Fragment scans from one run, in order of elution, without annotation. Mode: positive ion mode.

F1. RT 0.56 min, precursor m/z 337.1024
122.070:6 127.086:9 155.069:9 159.068:7 162.994:7 177.008:8 185.022:7 211.216:9 241.752:9 244.997:7 293.719:8 318.926:7 331.209:8 337.104:100

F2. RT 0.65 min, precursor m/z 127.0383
81.040:7 84.962:100 100.989:5 102.966:6 110.062:10 114.029:5 127.037:77

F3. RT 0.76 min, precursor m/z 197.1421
95.061:100 106.994:21 112.089:100 129.016:20 131.004:38 149.959:22 158.000:52 162.901:19 170.022:22 174.973:63 175.977:28 176.012:26 178.136:30 180.147:23

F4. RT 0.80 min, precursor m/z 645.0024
84.047:48 294.188:41 336.275:41 350.907:70 384.939:59 477.471:46 477.885:59 508.397:44 541.003:41 557.006:44 569.098:46 601.880:49 602.025:77 645.011:100

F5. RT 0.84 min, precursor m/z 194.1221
87.048:32 111.049:57 112.083:35 135.044:100 136.046:29 141.056:25 148.020:33 152.956:33 163.016:51 163.107:52 170.960:35 177.057:38

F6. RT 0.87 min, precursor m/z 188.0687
114.969:27 118.064:23 143.073:15 144.083:29 146.063:27 146.141:23 147.030:11 159.928:11 159.970:21 163.939:13 166.043:11 181.947:14 183.012:16 188.068:100

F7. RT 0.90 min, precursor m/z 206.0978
117.059:4 118.066:16 130.064:3 132.081:6 143.071:8 144.079:22 146.060:47 147.059:6 159.089:16 170.060:7 188.069:100 189.073:12

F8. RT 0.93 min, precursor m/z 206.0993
118.065:9 132.078:7 144.080:11 146.060:33 147.062:4 159.090:11 170.058:6 188.069:100 189.071:17

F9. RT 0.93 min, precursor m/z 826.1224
188.070:20 189.064:8 205.094:40 206.083:10 279.065:7 329.382:7 467.976:8 558.016:8 568.738:11 606.554:10 622.031:100 630.960:7 726.448:8 747.020:8

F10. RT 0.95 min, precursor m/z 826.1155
188.070:16 205.096:46 385.954:8 406.957:8 467.972:9 478.969:8 516.093:8 527.872:8 558.021:10 621.965:12 622.028:100 623.022:18 644.025:12 784.013:9

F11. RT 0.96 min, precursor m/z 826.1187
146.058:8 188.069:31 204.087:7 205.093:16 206.095:9 330.909:8 491.333:8 539.999:7 559.588:8 594.579:7 622.030:100 623.035:23 640.041:7 701.895:8

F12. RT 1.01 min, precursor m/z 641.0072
120.979:56 229.930:100 230.014:54 287.034:58 337.196:54 344.937:60 361.055:68 401.119:60 409.794:54 498.778:60 531.049:56 550.847:60 602.040:64 637.979:54

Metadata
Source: Homo sapiens
Instrument: impact
Run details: material: feces; time: day 24; method: C18 reverse phase, ESI positive, Maxis Impact HD; extract: ethanol-water (9:1); clinical group: healthy
Dataset: Malawi Legume Study
